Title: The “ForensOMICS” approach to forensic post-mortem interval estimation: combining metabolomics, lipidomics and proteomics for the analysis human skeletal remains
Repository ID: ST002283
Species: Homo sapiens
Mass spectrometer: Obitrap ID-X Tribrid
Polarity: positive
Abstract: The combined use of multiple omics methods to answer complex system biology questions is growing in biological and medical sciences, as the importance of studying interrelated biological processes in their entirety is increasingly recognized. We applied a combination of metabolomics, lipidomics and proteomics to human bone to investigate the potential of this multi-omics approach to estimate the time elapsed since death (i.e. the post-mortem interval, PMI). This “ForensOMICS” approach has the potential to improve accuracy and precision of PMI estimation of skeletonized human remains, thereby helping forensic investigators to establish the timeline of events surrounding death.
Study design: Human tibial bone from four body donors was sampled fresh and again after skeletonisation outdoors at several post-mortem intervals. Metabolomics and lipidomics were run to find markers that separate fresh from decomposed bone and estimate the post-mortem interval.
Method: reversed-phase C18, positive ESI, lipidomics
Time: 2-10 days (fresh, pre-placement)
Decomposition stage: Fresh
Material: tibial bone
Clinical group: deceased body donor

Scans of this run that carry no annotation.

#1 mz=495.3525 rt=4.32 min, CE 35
495.352 / 100%
477.340 / 45%
411.326 / 40%
139.039 / 40%
429.337 / 36%
181.050 / 36%
401.341 / 30%
89.060 / 27%
276.275 / 22%
69.070 / 22%
126.168 / 21%
153.055 / 21%
449.345 / 19%
400.417 / 18%
455.430 / 18%
121.935 / 18%
102.021 / 17%
124.922 / 17%

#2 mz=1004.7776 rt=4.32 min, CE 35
584.549 / 100%
395.829 / 96%
645.459 / 91%
325.113 / 87%
105.015 / 87%
173.113 / 78%
163.208 / 77%
144.159 / 69%
127.059 / 58%

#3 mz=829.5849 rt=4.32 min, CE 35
219.175 / 100%
379.942 / 73%
550.636 / 48%
248.789 / 48%
205.085 / 47%
302.785 / 44%
204.801 / 43%
107.881 / 35%
93.911 / 29%
94.083 / 27%

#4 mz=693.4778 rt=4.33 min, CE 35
693.477 / 100%
529.821 / 10%
241.039 / 10%
431.330 / 9%
326.375 / 9%

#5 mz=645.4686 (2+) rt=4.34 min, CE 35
647.488 / 100%
173.456 / 27%
173.466 / 17%
184.074 / 7%
335.220 / 7%
559.390 / 4%
734.808 / 4%
391.249 / 4%
913.091 / 4%
602.802 / 3%
340.511 / 3%

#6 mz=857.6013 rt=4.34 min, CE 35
441.299 / 100%

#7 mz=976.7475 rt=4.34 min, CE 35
976.745 / 100%
293.211 / 79%
573.972 / 60%
465.701 / 56%
474.671 / 53%
573.920 / 53%
277.216 / 52%
438.927 / 49%
194.936 / 46%
217.241 / 41%
170.796 / 40%
127.166 / 36%

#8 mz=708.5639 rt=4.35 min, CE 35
227.203 / 100%
708.568 / 11%
495.271 / 5%

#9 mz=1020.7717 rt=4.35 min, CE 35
808.607 / 100%
532.840 / 97%
502.529 / 95%
480.225 / 92%
836.649 / 90%
750.402 / 89%
720.213 / 88%
279.852 / 84%
326.153 / 84%
344.007 / 80%
276.086 / 80%
395.951 / 77%
315.293 / 76%
132.027 / 69%
102.046 / 55%
99.869 / 44%

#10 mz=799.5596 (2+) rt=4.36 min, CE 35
219.175 / 100%
173.461 / 17%
801.583 / 7%
184.074 / 7%
203.143 / 3%

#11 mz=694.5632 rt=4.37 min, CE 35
294.944 / 100%
293.213 / 84%
339.290 / 83%
97.005 / 80%
658.733 / 80%
105.999 / 79%
195.066 / 72%

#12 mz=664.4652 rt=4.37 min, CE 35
664.469 / 100%
89.060 / 26%
647.437 / 24%
133.086 / 21%
608.397 / 20%
277.217 / 19%
496.273 / 13%
177.113 / 11%
495.263 / 10%
552.332 / 9%
389.734 / 9%
615.897 / 8%
289.146 / 8%
159.172 / 8%
264.020 / 8%
283.806 / 7%
264.937 / 7%

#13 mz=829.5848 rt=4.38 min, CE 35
461.166 / 100%
506.943 / 91%
426.073 / 89%
404.205 / 83%
211.249 / 82%
311.294 / 78%
505.378 / 78%
152.970 / 72%
219.175 / 71%
323.846 / 71%
313.277 / 69%
302.276 / 68%
207.891 / 65%
109.101 / 51%
121.065 / 46%
112.929 / 45%

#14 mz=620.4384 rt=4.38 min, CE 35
620.443 / 100%
89.060 / 24%
603.412 / 23%
133.086 / 19%
277.217 / 18%
177.113 / 9%
121.065 / 9%
122.868 / 7%
256.251 / 7%
259.961 / 6%

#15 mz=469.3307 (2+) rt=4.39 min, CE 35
469.330 / 100%
283.175 / 64%
173.459 / 63%
133.086 / 53%
203.032 / 52%
284.179 / 50%
452.368 / 39%
177.112 / 26%
221.139 / 12%
234.691 / 9%
506.462 / 9%
547.334 / 9%
204.039 / 9%
484.029 / 9%
315.518 / 8%
184.924 / 8%
335.392 / 8%
341.079 / 8%

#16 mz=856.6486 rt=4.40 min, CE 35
187.053 / 100%
136.123 / 86%
134.889 / 70%
116.124 / 66%
137.822 / 65%
108.891 / 60%

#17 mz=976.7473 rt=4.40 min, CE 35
685.135 / 100%
259.895 / 99%
293.211 / 96%
507.360 / 86%
439.316 / 81%
247.259 / 79%
282.884 / 77%
210.023 / 70%
150.074 / 62%
109.101 / 51%
108.002 / 46%
97.123 / 41%
99.130 / 39%

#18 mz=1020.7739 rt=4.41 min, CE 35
918.446 / 100%
411.031 / 97%
556.672 / 93%
788.271 / 88%
151.088 / 72%
119.969 / 70%

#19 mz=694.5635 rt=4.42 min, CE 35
293.211 / 100%
339.290 / 92%
631.494 / 79%
339.657 / 66%
387.757 / 63%
581.216 / 63%
126.015 / 58%
193.035 / 57%
164.103 / 57%
109.948 / 55%

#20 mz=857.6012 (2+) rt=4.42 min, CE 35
441.299 / 100%
173.462 / 7%
315.157 / 3%

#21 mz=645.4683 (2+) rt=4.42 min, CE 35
647.487 / 100%
173.459 / 12%
147.357 / 6%
335.220 / 6%

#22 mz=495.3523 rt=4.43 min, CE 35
495.351 / 100%
429.338 / 79%
181.050 / 56%
139.039 / 41%
436.768 / 35%
138.083 / 33%
93.070 / 33%
449.346 / 33%
120.069 / 31%
108.064 / 31%
124.055 / 31%
401.344 / 31%
216.175 / 30%
295.154 / 29%

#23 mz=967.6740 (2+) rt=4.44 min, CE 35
227.201 / 100%
173.460 / 49%
228.204 / 8%
953.284 / 8%
1124.026 / 8%
442.639 / 7%
343.059 / 6%
340.562 / 6%
290.374 / 6%
495.372 / 6%
328.261 / 6%
354.434 / 6%
169.195 / 6%
154.183 / 5%
181.981 / 5%

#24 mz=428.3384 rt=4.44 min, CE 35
292.030 / 100%
175.798 / 95%
289.335 / 90%
397.669 / 88%
87.953 / 88%
216.756 / 82%
153.170 / 81%
84.075 / 81%
117.136 / 81%

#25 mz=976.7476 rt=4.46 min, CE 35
303.950 / 100%
587.462 / 95%
679.693 / 92%
343.142 / 89%
284.844 / 84%
133.086 / 82%
186.813 / 81%
143.177 / 76%
144.935 / 69%
123.876 / 69%
165.203 / 67%
107.086 / 67%
126.912 / 65%
97.101 / 47%

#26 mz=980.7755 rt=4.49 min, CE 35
458.062 / 100%
542.249 / 88%
626.797 / 86%
433.034 / 85%
504.660 / 81%
622.355 / 79%
110.845 / 57%
145.022 / 56%

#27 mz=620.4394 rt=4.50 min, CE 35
620.443 / 100%
133.086 / 26%
89.060 / 26%
603.411 / 16%
233.190 / 15%
121.065 / 15%
277.216 / 13%
87.044 / 11%
327.099 / 8%
512.932 / 8%
121.073 / 8%
457.227 / 8%
552.000 / 7%
270.278 / 7%
221.069 / 7%
314.283 / 7%
394.030 / 7%

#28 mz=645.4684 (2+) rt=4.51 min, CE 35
647.487 / 100%
173.456 / 12%
173.465 / 9%
335.220 / 4%

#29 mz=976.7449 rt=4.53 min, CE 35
976.742 / 100%
530.927 / 91%
952.500 / 88%
303.960 / 84%
416.887 / 82%
322.160 / 81%
343.125 / 81%
353.391 / 77%
181.066 / 74%
202.001 / 72%
221.801 / 71%

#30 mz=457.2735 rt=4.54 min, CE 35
160.177 / 100%
260.215 / 99%
127.877 / 97%
231.225 / 96%
394.050 / 91%
254.199 / 88%
174.947 / 84%
401.740 / 82%
202.981 / 80%
90.108 / 77%
69.940 / 76%

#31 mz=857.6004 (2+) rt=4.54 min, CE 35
441.299 / 100%
173.464 / 6%
147.354 / 4%
173.455 / 3%

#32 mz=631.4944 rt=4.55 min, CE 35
631.489 / 100%
293.212 / 59%
89.060 / 49%
596.078 / 25%
312.912 / 24%
121.977 / 23%
541.310 / 23%
396.162 / 21%
145.944 / 21%
233.006 / 21%
102.082 / 19%

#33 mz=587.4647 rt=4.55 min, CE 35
89.060 / 100%
133.086 / 82%
410.040 / 39%
341.113 / 38%
208.212 / 38%
143.906 / 34%
196.109 / 32%
85.929 / 31%

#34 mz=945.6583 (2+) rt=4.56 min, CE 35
227.201 / 100%
173.461 / 59%
228.204 / 32%
1856.773 / 9%
385.547 / 9%
184.095 / 9%
652.511 / 9%
525.620 / 9%
1256.439 / 9%
169.418 / 9%
329.641 / 8%
156.076 / 8%
483.956 / 8%
529.579 / 8%
206.038 / 8%
286.579 / 7%
204.718 / 7%
150.853 / 6%

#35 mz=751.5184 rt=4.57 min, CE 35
751.518 / 100%
194.845 / 11%
590.664 / 10%
332.068 / 9%
109.959 / 7%

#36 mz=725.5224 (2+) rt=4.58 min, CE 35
173.462 / 100%
133.086 / 77%
147.355 / 40%
177.112 / 36%
727.515 / 35%
147.366 / 28%
147.345 / 22%
727.026 / 17%
958.850 / 15%
719.957 / 15%
147.337 / 15%
361.587 / 15%
246.549 / 14%
536.208 / 14%
147.375 / 14%
243.151 / 14%
305.574 / 14%
224.316 / 13%

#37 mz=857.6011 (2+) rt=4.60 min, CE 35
441.299 / 100%
173.457 / 18%
173.467 / 7%
859.631 / 4%

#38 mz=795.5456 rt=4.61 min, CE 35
795.544 / 100%
680.563 / 10%
435.891 / 9%
727.638 / 9%
539.765 / 9%
315.733 / 9%
268.073 / 9%
163.811 / 8%
271.110 / 8%
150.928 / 8%
198.192 / 7%
127.999 / 6%

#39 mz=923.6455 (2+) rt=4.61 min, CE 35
227.201 / 100%
173.463 / 96%
228.205 / 21%
173.454 / 20%
1486.783 / 7%
1742.569 / 6%
791.459 / 6%
256.161 / 6%
510.953 / 6%
640.887 / 6%
285.818 / 6%
820.736 / 6%
236.527 / 6%
534.016 / 6%
816.821 / 6%
336.245 / 5%
217.124 / 5%
341.663 / 5%

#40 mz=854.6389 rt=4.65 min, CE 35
374.978 / 100%
631.116 / 86%
119.851 / 67%
121.001 / 63%
95.086 / 58%

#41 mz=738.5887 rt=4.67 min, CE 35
184.074 / 100%
602.929 / 98%
535.673 / 85%
241.191 / 82%
516.033 / 79%
168.026 / 66%
146.064 / 62%

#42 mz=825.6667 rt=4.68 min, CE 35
184.073 / 100%
421.728 / 52%
459.534 / 50%
308.738 / 42%
246.792 / 37%
287.134 / 36%
133.867 / 34%
139.961 / 33%
178.212 / 32%
121.832 / 28%
102.106 / 23%

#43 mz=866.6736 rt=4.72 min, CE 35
133.086 / 100%
563.164 / 74%
344.823 / 73%
533.348 / 71%
313.156 / 57%
268.267 / 57%
231.995 / 56%
248.041 / 55%
104.008 / 33%
90.124 / 31%

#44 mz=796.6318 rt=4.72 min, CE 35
227.201 / 100%
473.109 / 44%
591.322 / 44%
234.251 / 43%
418.337 / 42%
469.230 / 41%
558.432 / 38%
310.742 / 37%
189.079 / 37%
318.376 / 37%
123.884 / 30%
97.003 / 25%
100.861 / 24%
99.947 / 24%

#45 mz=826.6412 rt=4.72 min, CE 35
184.074 / 100%
726.593 / 47%
759.540 / 46%
561.767 / 44%
666.893 / 42%
376.126 / 38%
160.857 / 37%
243.859 / 37%
218.091 / 36%
358.973 / 34%
97.963 / 21%

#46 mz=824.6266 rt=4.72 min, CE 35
182.067 / 100%
724.858 / 95%
566.285 / 83%
209.078 / 81%
400.447 / 76%
600.360 / 76%
315.323 / 70%
109.101 / 55%
135.040 / 54%
95.086 / 46%
119.140 / 45%
89.914 / 36%

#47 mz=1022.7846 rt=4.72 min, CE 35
1022.778 / 100%
239.742 / 96%
404.180 / 95%
267.881 / 87%
261.086 / 77%
192.053 / 67%
116.034 / 62%
114.092 / 62%
106.946 / 59%

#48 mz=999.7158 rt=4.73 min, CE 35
999.712 / 100%
911.622 / 41%
719.738 / 19%
363.949 / 18%
373.379 / 17%
640.677 / 17%
388.854 / 17%
249.312 / 16%
371.382 / 16%
525.468 / 16%
443.247 / 15%
145.037 / 11%

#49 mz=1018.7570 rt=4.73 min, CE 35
686.608 / 100%
402.652 / 95%
505.256 / 91%
191.966 / 80%
153.851 / 79%
220.974 / 74%
121.022 / 74%
112.130 / 58%
102.971 / 56%
99.024 / 42%

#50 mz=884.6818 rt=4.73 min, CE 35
412.344 / 100%
587.603 / 94%
694.676 / 91%
357.786 / 89%
235.869 / 78%
422.827 / 78%
243.780 / 75%
253.837 / 75%
243.058 / 69%
227.127 / 68%
267.058 / 66%
160.919 / 64%
110.050 / 47%
104.100 / 44%

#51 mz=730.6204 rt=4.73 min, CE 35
241.218 / 100%
89.060 / 95%
507.408 / 88%
313.277 / 78%
227.129 / 65%
524.305 / 56%
90.894 / 50%
103.039 / 49%

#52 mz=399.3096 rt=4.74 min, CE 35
399.310 / 100%
300.835 / 7%
271.745 / 4%
214.771 / 4%
217.184 / 4%
111.044 / 4%
369.360 / 4%
87.946 / 4%
109.932 / 4%
388.348 / 4%
81.108 / 3%
195.010 / 3%

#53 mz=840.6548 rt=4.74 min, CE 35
840.659 / 100%
521.350 / 58%
227.128 / 48%
227.201 / 42%
677.498 / 40%
109.101 / 39%
777.584 / 35%
546.357 / 30%
591.640 / 29%
197.090 / 28%
591.575 / 27%
313.275 / 26%
353.904 / 26%
395.478 / 26%
218.845 / 24%
209.907 / 23%
95.086 / 19%
119.086 / 19%

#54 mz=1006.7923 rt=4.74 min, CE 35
261.222 / 100%
371.437 / 91%
273.724 / 90%
399.455 / 88%
372.317 / 87%
432.798 / 85%
410.013 / 83%
229.929 / 81%
769.357 / 81%
272.831 / 80%
247.127 / 80%
398.202 / 78%
255.085 / 73%
121.101 / 69%
109.101 / 56%
100.995 / 46%
107.117 / 46%
99.894 / 45%

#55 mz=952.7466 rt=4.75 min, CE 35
177.111 / 100%
859.990 / 84%
801.016 / 83%
711.287 / 82%
361.817 / 82%
352.727 / 77%
215.235 / 72%
207.816 / 71%
153.920 / 69%
135.084 / 69%
151.112 / 68%
179.807 / 63%
162.001 / 61%
133.101 / 57%
163.899 / 57%
138.042 / 57%
149.870 / 56%
107.132 / 45%

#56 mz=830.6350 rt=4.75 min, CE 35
184.073 / 100%
467.373 / 66%
529.328 / 59%
224.988 / 53%
459.861 / 52%
456.272 / 48%
370.393 / 47%
115.866 / 39%
115.844 / 32%
104.105 / 29%
115.839 / 26%
93.112 / 23%

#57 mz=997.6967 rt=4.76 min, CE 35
997.699 / 100%
284.947 / 4%
921.743 / 4%
538.966 / 4%
336.241 / 4%
689.847 / 4%
857.900 / 4%
214.265 / 3%
105.070 / 2%
112.841 / 2%

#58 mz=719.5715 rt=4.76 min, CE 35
184.075 / 100%
86.097 / 10%
125.001 / 6%
465.350 / 5%

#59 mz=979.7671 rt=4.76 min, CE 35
774.415 / 100%
213.054 / 92%
428.888 / 91%
634.568 / 90%
601.415 / 89%
228.743 / 89%
475.457 / 85%
356.872 / 83%
576.172 / 82%
308.700 / 78%
109.101 / 69%
134.949 / 65%
120.868 / 60%
126.865 / 58%

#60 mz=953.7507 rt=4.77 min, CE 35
589.482 / 100%
564.767 / 87%
765.422 / 73%
237.217 / 63%
228.012 / 61%
151.112 / 60%
109.101 / 59%
228.906 / 53%
146.838 / 53%
155.800 / 49%
138.000 / 48%
158.098 / 47%
123.069 / 45%
95.086 / 32%

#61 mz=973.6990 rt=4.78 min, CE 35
887.622 / 100%
335.219 / 53%
225.166 / 50%
277.217 / 50%
278.220 / 48%
427.258 / 48%
264.205 / 44%
274.185 / 44%
230.940 / 42%
249.270 / 41%
153.050 / 35%
112.894 / 32%
123.861 / 28%

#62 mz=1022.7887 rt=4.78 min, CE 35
946.503 / 100%
502.553 / 83%
128.034 / 69%
132.026 / 69%
131.085 / 68%
176.155 / 67%
107.085 / 60%
107.959 / 55%
108.112 / 51%

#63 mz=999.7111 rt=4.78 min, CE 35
999.710 / 100%
911.621 / 35%
981.705 / 7%
795.508 / 6%
673.391 / 6%
338.347 / 5%
853.129 / 5%
170.951 / 4%
177.963 / 4%
129.173 / 4%
115.090 / 4%

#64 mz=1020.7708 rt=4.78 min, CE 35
798.843 / 100%
270.242 / 99%
317.036 / 96%
169.865 / 76%

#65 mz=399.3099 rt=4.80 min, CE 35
399.309 / 100%
147.065 / 2%
318.846 / 1%
253.932 / 1%
239.867 / 1%

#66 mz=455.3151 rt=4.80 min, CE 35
455.315 / 100%
148.158 / 6%
89.060 / 6%
374.251 / 6%
265.723 / 6%
191.061 / 6%
90.008 / 6%
65.998 / 5%
398.189 / 5%

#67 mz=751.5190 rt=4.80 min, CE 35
751.521 / 100%
300.902 / 1%
559.928 / 1%
378.305 / 1%
156.067 / 1%
269.308 / 1%
229.871 / 1%
238.251 / 1%
180.933 / 1%
108.901 / 1%

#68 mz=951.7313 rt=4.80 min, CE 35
277.217 / 100%
133.101 / 87%
593.050 / 84%
735.323 / 84%
329.062 / 80%
943.777 / 80%
105.070 / 78%
729.740 / 76%
427.247 / 72%
95.086 / 52%
128.995 / 49%

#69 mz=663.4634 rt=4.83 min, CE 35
663.470 / 100%
495.269 / 9%
607.397 / 7%
439.207 / 4%
551.333 / 4%
383.143 / 4%
327.080 / 3%
487.050 / 2%
181.119 / 1%
644.628 / 1%
145.010 / 1%
107.070 / 1%
110.062 / 1%
123.124 / 1%
85.067 / 1%

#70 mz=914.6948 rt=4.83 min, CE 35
615.500 / 100%
193.032 / 62%
239.912 / 62%
281.043 / 57%
573.396 / 55%
411.180 / 53%
248.824 / 51%
233.182 / 50%
162.210 / 49%
156.201 / 45%
112.041 / 34%
93.023 / 31%
97.077 / 29%
94.951 / 29%
103.859 / 29%

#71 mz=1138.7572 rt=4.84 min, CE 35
563.228 / 100%
219.175 / 91%
675.355 / 58%
731.417 / 56%
163.112 / 43%
619.292 / 41%
729.293 / 27%
415.176 / 22%
843.541 / 20%
649.472 / 16%
804.557 / 16%
697.297 / 16%
642.957 / 15%
527.133 / 15%
383.925 / 14%
222.916 / 14%
130.083 / 10%
119.838 / 10%

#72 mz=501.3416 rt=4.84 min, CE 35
501.341 / 100%
480.954 / 4%
360.068 / 4%
75.984 / 3%
131.887 / 3%
133.093 / 3%

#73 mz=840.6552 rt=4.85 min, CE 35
227.128 / 100%
840.658 / 71%
521.349 / 58%
277.216 / 56%
491.374 / 54%
511.392 / 51%
509.382 / 51%
617.510 / 46%
227.201 / 44%
189.112 / 40%
483.368 / 40%
228.132 / 37%
95.086 / 36%
278.029 / 31%
135.080 / 30%
109.101 / 29%
142.939 / 26%
125.096 / 26%

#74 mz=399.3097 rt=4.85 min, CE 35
399.309 / 100%
124.128 / 3%
71.086 / 3%
168.003 / 3%
